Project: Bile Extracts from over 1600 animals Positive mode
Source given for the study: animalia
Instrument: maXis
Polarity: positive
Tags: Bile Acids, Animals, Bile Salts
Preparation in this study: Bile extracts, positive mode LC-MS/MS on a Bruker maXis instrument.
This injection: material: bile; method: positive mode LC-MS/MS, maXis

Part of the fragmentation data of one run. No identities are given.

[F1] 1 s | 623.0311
> 287.946(5)
> 289.943(6)
> 290.930(4)
> 331.955(13)
> 351.957(8)
> 353.956(5)
> 393.970(22)
> 395.967(7)
> 413.977(13)
> 415.975(13)
> 455.985(19)
> 457.983(8)
> 475.991(22)
> 477.987(36)
> 540.007(100)
> 541.012(15)
> 558.015(30)
> 623.032(95)

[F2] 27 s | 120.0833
> 102.049(10)
> 103.058(100)
> 104.061(14)
> 118.067(10)
> 120.083(14)

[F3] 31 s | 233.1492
> 98.064(7)
> 110.047(7)
> 110.074(16)
> 111.050(7)
> 113.077(7)
> 114.067(6)
> 130.063(13)
> 140.075(18)
> 148.082(7)
> 148.109(8)
> 152.073(7)
> 156.040(7)
> 158.061(36)
> 159.068(9)
> 169.081(6)
> 187.026(6)
> 187.087(100)
> 188.090(8)

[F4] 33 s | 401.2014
> 107.055(6)
> 114.072(8)
> 120.082(7)
> 132.104(6)
> 141.105(7)
> 181.095(6)
> 183.073(7)
> 185.086(10)
> 187.108(100)
> 188.111(6)
> 197.099(8)
> 209.098(6)
> 212.104(8)
> 213.091(7)
> 267.101(10)
> 271.128(7)
> 302.141(6)
> 399.186(7)

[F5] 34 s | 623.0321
> 125.994(5)
> 289.944(7)
> 291.939(6)
> 331.952(11)
> 351.961(7)
> 353.953(6)
> 393.970(24)
> 413.981(14)
> 415.975(16)
> 455.988(19)
> 457.984(8)
> 475.990(27)
> 477.990(39)
> 478.991(6)
> 540.005(99)
> 541.004(12)
> 558.017(34)
> 623.032(100)

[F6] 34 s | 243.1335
> 109.079(13)
> 110.023(24)
> 112.079(16)
> 113.110(48)
> 124.043(18)
> 125.073(26)
> 127.051(28)
> 141.103(100)
> 152.143(13)
> 166.087(20)
> 181.072(20)
> 181.098(92)
> 184.093(14)
> 187.106(14)
> 197.130(15)
> 197.165(44)
> 210.126(13)
> 225.157(42)

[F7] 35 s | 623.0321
> 125.995(6)
> 269.938(5)
> 289.940(7)
> 331.954(10)
> 333.950(4)
> 351.960(9)
> 393.968(23)
> 413.976(13)
> 415.973(17)
> 455.987(18)
> 457.983(6)
> 475.994(19)
> 477.988(35)
> 478.983(4)
> 540.005(100)
> 541.007(11)
> 558.014(34)
> 623.032(97)

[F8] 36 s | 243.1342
> 98.099(15)
> 100.080(14)
> 110.028(39)
> 112.078(20)
> 113.037(16)
> 113.111(35)
> 125.074(13)
> 127.052(12)
> 141.105(100)
> 152.144(14)
> 153.069(16)
> 166.088(29)
> 169.094(15)
> 181.097(81)
> 182.106(16)
> 186.103(23)
> 197.165(48)
> 225.160(43)

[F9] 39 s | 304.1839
> 101.075(13)
> 114.095(22)
> 115.057(16)
> 124.045(12)
> 127.052(44)
> 138.091(17)
> 141.102(14)
> 155.045(15)
> 155.120(33)
> 157.134(21)
> 159.114(88)
> 166.089(19)
> 183.114(100)
> 187.101(15)
> 212.096(18)
> 215.144(13)
> 240.131(13)
> 245.132(39)

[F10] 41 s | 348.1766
> 102.060(19)
> 126.056(26)
> 131.083(20)
> 132.098(14)
> 136.067(14)
> 141.109(29)
> 142.088(20)
> 144.066(16)
> 146.061(10)
> 156.102(32)
> 166.090(15)
> 173.129(22)
> 189.087(25)
> 197.128(14)
> 201.125(100)
> 215.136(14)
> 237.094(10)
> 243.136(11)

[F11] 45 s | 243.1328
> 98.100(15)
> 100.081(21)
> 112.056(20)
> 112.079(18)
> 113.036(18)
> 113.111(15)
> 114.071(15)
> 141.105(62)
> 144.102(11)
> 152.141(21)
> 166.093(10)
> 170.095(10)
> 177.106(9)
> 195.111(44)
> 196.119(14)
> 197.166(100)
> 225.157(52)
> 226.167(10)

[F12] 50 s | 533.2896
> 112.057(13)
> 114.070(15)
> 129.107(32)
> 141.104(13)
> 145.105(14)
> 147.114(38)
> 159.115(20)
> 173.129(15)
> 186.124(25)
> 187.108(29)
> 204.136(91)
> 205.144(22)
> 225.120(36)
> 243.129(37)
> 263.103(17)
> 291.162(100)
> 292.175(19)
> 533.294(61)

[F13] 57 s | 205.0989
> 95.066(8)
> 115.058(20)
> 117.069(20)
> 118.069(65)
> 130.067(27)
> 132.084(13)
> 142.065(21)
> 143.075(18)
> 144.081(64)
> 146.039(12)
> 146.063(100)
> 147.063(8)
> 150.101(7)
> 157.177(6)
> 159.095(15)
> 170.062(13)
> 178.142(10)
> 188.078(12)

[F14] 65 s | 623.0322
> 269.937(5)
> 287.948(7)
> 289.939(6)
> 290.925(5)
> 331.953(13)
> 351.962(8)
> 353.953(7)
> 393.971(26)
> 413.976(17)
> 415.974(15)
> 455.989(21)
> 457.983(5)
> 475.996(23)
> 477.987(40)
> 540.004(100)
> 541.009(10)
> 558.016(32)
> 623.031(84)

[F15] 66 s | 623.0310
> 269.937(5)
> 287.947(5)
> 289.941(7)
> 331.952(9)
> 333.954(5)
> 351.961(8)
> 353.950(5)
> 393.970(24)
> 413.975(14)
> 415.972(13)
> 455.985(20)
> 457.985(5)
> 475.993(20)
> 477.990(39)
> 540.005(100)
> 541.010(11)
> 558.018(30)
> 623.031(85)

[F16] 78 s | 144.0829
> 103.059(20)
> 115.059(9)
> 116.065(10)
> 117.060(14)
> 126.051(5)
> 127.049(10)
> 128.054(18)
> 129.052(6)
> 142.070(5)
> 144.082(100)

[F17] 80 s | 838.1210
> 144.083(30)
> 145.086(3)
> 217.099(37)
> 218.099(6)
> 540.000(3)
> 621.839(4)
> 621.879(4)
> 622.029(100)
> 623.028(19)

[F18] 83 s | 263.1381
> 95.068(12)
> 103.054(9)
> 107.047(8)
> 120.084(100)
> 128.092(6)
> 136.082(5)
> 141.101(8)
> 142.099(6)
> 146.077(5)
> 154.071(8)
> 156.048(5)
> 169.138(10)
> 170.062(6)
> 171.068(8)
> 175.083(7)
> 197.126(22)
> 227.080(8)
> 231.019(5)

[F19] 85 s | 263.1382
> 103.055(16)
> 107.050(8)
> 113.079(7)
> 113.113(9)
> 120.082(100)
> 136.083(15)
> 169.138(10)
> 170.061(6)
> 188.069(8)
> 197.123(25)
> 198.135(9)
> 202.912(6)
> 212.992(6)
> 216.104(8)
> 217.135(5)
> 218.093(6)
> 228.101(7)
> 253.161(6)

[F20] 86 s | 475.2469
> 143.120(11)
> 144.081(14)
> 166.059(7)
> 171.117(12)
> 173.092(6)
> 181.097(7)
> 189.082(7)
> 197.129(24)
> 213.072(7)
> 217.100(7)
> 229.119(6)
> 229.160(9)
> 231.112(7)
> 249.122(100)
> 250.125(18)
> 252.132(8)
> 263.092(6)
> 312.155(7)

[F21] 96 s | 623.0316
> 287.946(5)
> 289.942(8)
> 331.954(13)
> 351.962(10)
> 353.953(6)
> 393.970(22)
> 395.964(5)
> 413.976(16)
> 415.970(16)
> 455.987(23)
> 457.985(8)
> 475.994(20)
> 477.989(39)
> 540.005(100)
> 541.008(13)
> 558.017(34)
> 559.016(5)
> 623.033(91)

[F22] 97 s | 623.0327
> 269.938(5)
> 289.943(8)
> 311.947(5)
> 331.954(15)
> 351.959(12)
> 353.950(6)
> 393.968(26)
> 413.979(16)
> 415.969(14)
> 455.986(23)
> 457.985(6)
> 475.995(23)
> 477.989(43)
> 478.989(5)
> 540.006(100)
> 541.004(13)
> 558.017(36)
> 623.031(88)

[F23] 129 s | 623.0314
> 204.974(4)
> 289.944(7)
> 290.927(4)
> 331.951(10)
> 351.960(8)
> 393.970(23)
> 413.976(13)
> 415.971(12)
> 455.988(19)
> 457.987(5)
> 475.990(22)
> 477.990(39)
> 478.983(4)
> 540.007(96)
> 541.010(11)
> 558.018(33)
> 559.025(5)
> 623.032(100)

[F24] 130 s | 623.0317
> 289.945(8)
> 331.953(9)
> 351.960(8)
> 353.955(4)
> 373.963(4)
> 393.967(17)
> 413.977(15)
> 415.975(13)
> 455.985(20)
> 457.980(7)
> 475.993(22)
> 477.990(36)
> 478.989(5)
> 540.005(100)
> 541.006(10)
> 558.017(31)
> 559.015(5)
> 623.032(97)

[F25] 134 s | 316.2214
> 114.070(100)
> 114.098(7)
> 115.042(6)
> 118.094(7)
> 119.056(6)
> 129.102(7)
> 156.080(17)
> 156.102(8)
> 158.094(9)
> 159.113(23)
> 166.091(7)
> 168.097(9)
> 171.140(8)
> 171.159(9)
> 173.130(65)
> 209.121(7)
> 218.090(7)
> 227.067(7)

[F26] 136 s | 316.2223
> 114.040(7)
> 114.070(100)
> 114.091(14)
> 156.080(10)
> 159.113(43)
> 166.042(14)
> 166.062(18)
> 167.085(7)
> 171.155(22)
> 172.959(7)
> 173.109(15)
> 173.130(69)
> 175.106(8)
> 199.026(7)
> 199.097(7)
> 199.177(9)
> 297.100(7)
> 297.166(11)

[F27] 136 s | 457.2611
> 166.057(10)
> 166.079(9)
> 173.089(12)
> 185.094(16)
> 185.164(28)
> 187.110(11)
> 189.090(11)
> 202.084(9)
> 203.103(9)
> 213.058(10)
> 213.082(13)
> 215.136(20)
> 229.144(15)
> 230.077(9)
> 230.116(18)
> 245.112(100)
> 246.116(17)
> 247.125(14)

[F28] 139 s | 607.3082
> 120.081(7)
> 129.104(8)
> 136.077(17)
> 141.073(7)
> 147.078(24)
> 148.067(7)
> 173.133(34)
> 201.123(29)
> 215.147(8)
> 227.096(13)
> 235.083(11)
> 244.130(100)
> 245.131(20)
> 263.106(9)
> 265.114(7)
> 407.157(8)
> 407.194(14)
> 408.191(8)

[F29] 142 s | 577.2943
> 136.078(18)
> 147.079(33)
> 157.098(6)
> 166.047(9)
> 171.070(7)
> 171.112(11)
> 187.112(9)
> 187.147(7)
> 188.106(6)
> 199.076(6)
> 226.122(7)
> 227.101(7)
> 235.109(7)
> 244.082(6)
> 244.130(100)
> 245.121(12)
> 261.106(6)
> 407.168(7)

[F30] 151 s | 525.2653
> 114.071(16)
> 127.087(17)
> 130.052(13)
> 136.075(15)
> 147.077(16)
> 155.081(31)
> 172.112(14)
> 197.129(34)
> 204.039(15)
> 225.129(10)
> 227.097(28)
> 244.130(100)
> 245.112(38)
> 279.095(19)
> 280.084(13)
> 284.121(15)
> 301.150(57)
> 302.146(12)

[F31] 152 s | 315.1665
> 110.062(6)
> 114.040(4)
> 114.069(100)
> 155.120(4)
> 156.059(4)
> 156.083(5)
> 158.116(4)
> 159.112(6)
> 166.044(6)
> 166.063(13)
> 167.074(4)
> 173.131(11)
> 187.089(4)
> 195.101(4)
> 243.108(5)
> 251.150(4)
> 254.079(4)
> 268.124(4)

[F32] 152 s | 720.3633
> 171.152(31)
> 199.142(52)
> 205.064(80)
> 262.048(25)
> 262.087(100)
> 304.127(23)
> 346.177(48)
> 347.176(34)
> 361.142(25)
> 362.155(21)
> 375.173(44)
> 458.225(21)
> 460.220(50)
> 474.241(31)
> 522.227(74)
> 545.312(23)
> 573.308(26)
> 720.363(37)

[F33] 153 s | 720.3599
> 166.089(21)
> 171.152(29)
> 198.088(20)
> 199.146(73)
> 205.066(66)
> 247.113(21)
> 262.084(100)
> 275.105(15)
> 346.181(86)
> 347.172(41)
> 348.178(19)
> 361.154(29)
> 375.171(42)
> 460.221(28)
> 522.222(38)
> 545.315(18)
> 573.302(22)
> 720.364(35)

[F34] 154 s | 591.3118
> 114.064(20)
> 166.089(30)
> 171.151(47)
> 177.071(23)
> 187.104(26)
> 199.145(99)
> 201.129(31)
> 205.063(100)
> 211.113(17)
> 256.130(29)
> 257.129(17)
> 262.091(29)
> 280.094(17)
> 329.178(29)
> 346.179(35)
> 347.163(17)
> 350.170(32)
> 393.173(69)

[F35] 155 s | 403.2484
> 100.077(12)
> 114.095(12)
> 117.079(10)
> 129.102(16)
> 136.078(13)
> 143.122(16)
> 144.064(10)
> 145.097(11)
> 159.114(100)
> 160.121(16)
> 169.077(12)
> 173.125(13)
> 175.124(11)
> 187.105(43)
> 197.131(10)
> 214.105(10)
> 217.147(14)
> 219.109(11)

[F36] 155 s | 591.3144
> 166.087(20)
> 171.149(52)
> 177.075(19)
> 189.123(21)
> 198.090(18)
> 199.145(100)
> 201.122(18)
> 205.063(79)
> 238.120(30)
> 244.126(20)
> 247.099(26)
> 262.085(46)
> 304.137(20)
> 329.180(34)
> 346.176(32)
> 350.169(79)
> 393.185(47)
> 591.319(21)

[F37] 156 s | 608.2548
> 120.083(13)
> 171.113(6)
> 173.099(6)
> 181.099(7)
> 199.111(6)
> 201.121(8)
> 215.144(9)
> 227.105(7)
> 235.105(59)
> 236.114(7)
> 245.079(16)
> 245.113(100)
> 246.112(22)
> 263.102(27)
> 279.088(7)
> 279.134(8)
> 346.142(8)
> 346.164(8)

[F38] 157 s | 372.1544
> 102.057(6)
> 116.074(12)
> 129.107(9)
> 167.088(7)
> 171.082(6)
> 175.123(9)
> 183.081(6)
> 195.083(8)
> 197.100(5)
> 197.130(6)
> 199.180(5)
> 213.091(6)
> 213.128(5)
> 231.098(6)
> 242.082(5)
> 354.142(36)
> 355.145(8)
> 372.150(100)

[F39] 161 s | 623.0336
> 287.945(5)
> 289.941(6)
> 331.953(10)
> 351.960(7)
> 373.970(5)
> 393.970(22)
> 413.979(13)
> 415.972(13)
> 455.986(18)
> 457.987(6)
> 475.992(19)
> 477.989(39)
> 478.987(5)
> 540.005(92)
> 541.008(10)
> 558.018(36)
> 559.016(4)
> 623.031(100)

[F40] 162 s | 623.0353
> 269.937(5)
> 289.941(9)
> 290.928(5)
> 331.953(14)
> 351.959(13)
> 353.957(5)
> 393.972(21)
> 413.976(16)
> 415.975(16)
> 455.985(23)
> 457.981(6)
> 475.992(26)
> 477.989(41)
> 478.993(5)
> 540.005(94)
> 541.009(12)
> 558.017(34)
> 623.034(100)

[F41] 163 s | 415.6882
> 110.076(29)
> 114.069(27)
> 120.081(34)
> 129.107(31)
> 130.068(25)
> 143.116(30)
> 144.103(32)
> 156.078(100)
> 171.113(25)
> 175.090(23)
> 187.107(69)
> 201.123(61)
> 213.083(26)
> 215.139(41)
> 229.152(33)
> 235.104(74)
> 247.127(23)
> 255.145(39)

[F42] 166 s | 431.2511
> 110.074(9)
> 129.104(16)
> 143.116(8)
> 157.100(9)
> 157.137(11)
> 171.116(12)
> 173.130(45)
> 174.136(11)
> 183.115(12)
> 183.151(11)
> 187.067(12)
> 187.110(13)
> 197.131(11)
> 199.109(8)
> 201.121(10)
> 229.156(100)
> 230.159(14)
> 243.140(9)

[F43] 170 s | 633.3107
> 143.120(100)
> 159.079(13)
> 171.116(65)
> 185.169(10)
> 187.105(10)
> 201.124(36)
> 203.069(15)
> 211.181(27)
> 215.139(16)
> 229.120(21)
> 231.064(23)
> 286.139(26)
> 288.082(12)
> 344.141(15)
> 383.142(11)
> 401.166(32)
> 445.190(12)
> 486.261(14)

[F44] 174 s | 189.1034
> 110.075(11)
> 117.056(16)
> 120.046(19)
> 120.081(13)
> 124.114(7)
> 132.084(15)
> 134.100(10)
> 135.060(7)
> 147.058(62)
> 148.061(11)
> 149.061(6)
> 156.067(7)
> 161.068(18)
> 161.107(13)
> 162.108(6)
> 171.098(13)
> 187.088(11)
> 189.103(100)

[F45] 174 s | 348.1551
> 114.071(10)
> 129.106(7)
> 142.126(14)
> 143.118(8)
> 187.090(7)
> 187.146(45)
> 188.093(7)
> 188.148(7)
> 189.100(7)
> 191.119(100)
> 192.107(9)
> 192.126(8)
> 203.119(10)
> 217.099(33)
> 233.153(8)
> 286.159(8)
> 302.158(13)
> 348.154(91)

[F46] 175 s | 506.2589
> 118.089(15)
> 120.083(51)
> 127.089(44)
> 155.084(62)
> 157.099(70)
> 167.084(23)
> 177.105(21)
> 185.092(96)
> 187.109(39)
> 201.131(16)
> 203.103(19)
> 205.118(72)
> 224.104(31)
> 242.114(64)
> 244.133(15)
> 302.167(100)
> 303.174(19)
> 359.191(21)

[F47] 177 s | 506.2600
> 120.083(40)
> 127.087(38)
> 136.077(15)
> 155.084(59)
> 156.082(21)
> 157.099(60)
> 159.116(18)
> 185.094(80)
> 186.086(16)
> 187.110(52)
> 205.119(73)
> 224.103(30)
> 242.112(48)
> 245.108(16)
> 302.172(100)
> 303.168(17)
> 359.156(19)
> 359.192(36)

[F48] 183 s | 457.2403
> 129.101(21)
> 156.077(15)
> 171.116(28)
> 185.166(100)
> 189.127(22)
> 199.110(22)
> 199.182(19)
> 200.143(26)
> 201.125(41)
> 213.163(36)
> 214.120(15)
> 215.138(38)
> 227.120(16)
> 229.123(25)
> 229.155(86)
> 244.171(19)
> 246.143(24)
> 270.178(18)

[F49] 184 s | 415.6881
> 110.074(20)
> 120.083(37)
> 129.105(16)
> 155.086(12)
> 156.077(61)
> 175.086(18)
> 185.092(11)
> 187.112(12)
> 201.124(15)
> 213.075(16)
> 213.091(26)
> 215.142(22)
> 217.097(12)
> 235.109(100)
> 236.108(12)
> 237.135(11)
> 255.146(35)
> 263.107(13)

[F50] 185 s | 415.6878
> 110.077(26)
> 114.071(30)
> 120.081(26)
> 129.108(22)
> 156.079(71)
> 166.058(18)
> 171.115(17)
> 175.089(24)
> 187.105(19)
> 190.093(19)
> 201.123(21)
> 213.085(30)
> 215.138(39)
> 229.149(20)
> 235.080(24)
> 235.110(100)
> 255.139(26)
> 314.135(17)

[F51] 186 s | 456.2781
> 129.104(9)
> 141.106(8)
> 156.078(5)
> 183.115(14)
> 183.150(7)
> 185.167(7)
> 199.180(5)
> 200.140(47)
> 211.108(6)
> 212.098(5)
> 213.088(5)
> 213.160(7)
> 214.124(6)
> 215.141(16)
> 228.138(8)
> 229.089(5)
> 229.154(100)
> 230.162(7)

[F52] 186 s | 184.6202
> 95.055(5)
> 103.061(4)
> 110.074(100)
> 111.061(4)
> 111.087(4)
> 118.062(5)
> 134.072(4)
> 138.048(4)
> 138.095(4)
> 139.059(4)
> 154.079(4)
> 164.122(5)
> 166.129(9)
> 168.049(7)
> 168.070(7)
> 175.125(4)
> 178.133(5)
> 183.092(10)

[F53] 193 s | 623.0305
> 289.945(10)
> 290.931(6)
> 331.952(15)
> 333.950(6)
> 351.960(9)
> 353.956(6)
> 373.964(7)
> 393.970(23)
> 413.977(14)
> 415.972(19)
> 455.987(24)
> 457.984(9)
> 475.993(24)
> 477.990(46)
> 540.005(95)
> 541.005(13)
> 558.016(33)
> 623.032(100)

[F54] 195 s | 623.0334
> 247.938(5)
> 289.945(6)
> 290.929(5)
> 331.953(13)
> 333.954(5)
> 351.959(11)
> 373.968(5)
> 393.970(18)
> 395.966(5)
> 413.973(15)
> 415.971(14)
> 455.989(23)
> 475.994(22)
> 477.988(35)
> 540.006(100)
> 541.009(12)
> 558.014(33)
> 623.033(96)

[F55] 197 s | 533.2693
> 110.073(31)
> 120.081(43)
> 127.088(16)
> 130.070(20)
> 155.082(43)
> 175.090(22)
> 187.076(15)
> 189.090(15)
> 201.127(18)
> 215.134(17)
> 229.125(19)
> 229.159(24)
> 231.105(16)
> 234.127(53)
> 235.106(17)
> 272.114(17)
> 272.159(100)
> 273.152(28)

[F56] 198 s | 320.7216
> 95.066(10)
> 110.078(17)
> 120.086(12)
> 129.107(30)
> 137.051(10)
> 143.120(12)
> 145.101(10)
> 147.115(22)
> 156.078(28)
> 160.079(10)
> 188.064(13)
> 189.075(9)
> 209.130(15)
> 210.126(9)
> 226.141(15)
> 226.158(18)
> 244.166(100)
> 245.170(12)

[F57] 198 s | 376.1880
> 110.068(18)
> 116.081(12)
> 120.082(100)
> 121.087(17)
> 129.106(46)
> 133.104(14)
> 136.080(14)
> 156.081(16)
> 183.114(16)
> 183.148(15)
> 187.109(14)
> 215.144(33)
> 217.123(13)
> 219.142(33)
> 229.154(14)
> 231.117(13)
> 243.133(15)
> 263.141(22)

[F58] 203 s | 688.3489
> 157.101(14)
> 187.105(14)
> 189.125(20)
> 201.127(12)
> 203.074(13)
> 213.160(11)
> 229.114(12)
> 231.058(57)
> 246.142(16)
> 263.141(40)
> 298.140(11)
> 316.148(42)
> 344.142(100)
> 345.142(11)
> 345.214(15)
> 415.217(12)
> 426.206(12)
> 443.217(15)

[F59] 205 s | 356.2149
> 110.078(21)
> 120.082(27)
> 129.069(23)
> 129.105(32)
> 132.102(19)
> 149.100(21)
> 155.082(13)
> 156.084(11)
> 166.102(14)
> 169.124(10)
> 177.091(30)
> 178.077(11)
> 195.111(19)
> 197.128(100)
> 198.132(13)
> 199.185(13)
> 203.148(11)
> 226.126(10)

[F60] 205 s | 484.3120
> 110.076(11)
> 116.072(11)
> 129.103(18)
> 136.077(17)
> 147.115(10)
> 157.099(14)
> 175.118(10)
> 183.150(11)
> 197.167(13)
> 213.095(9)
> 215.141(32)
> 229.108(14)
> 229.153(100)
> 230.154(12)
> 256.167(13)
> 284.142(10)
> 328.230(11)
> 484.316(10)
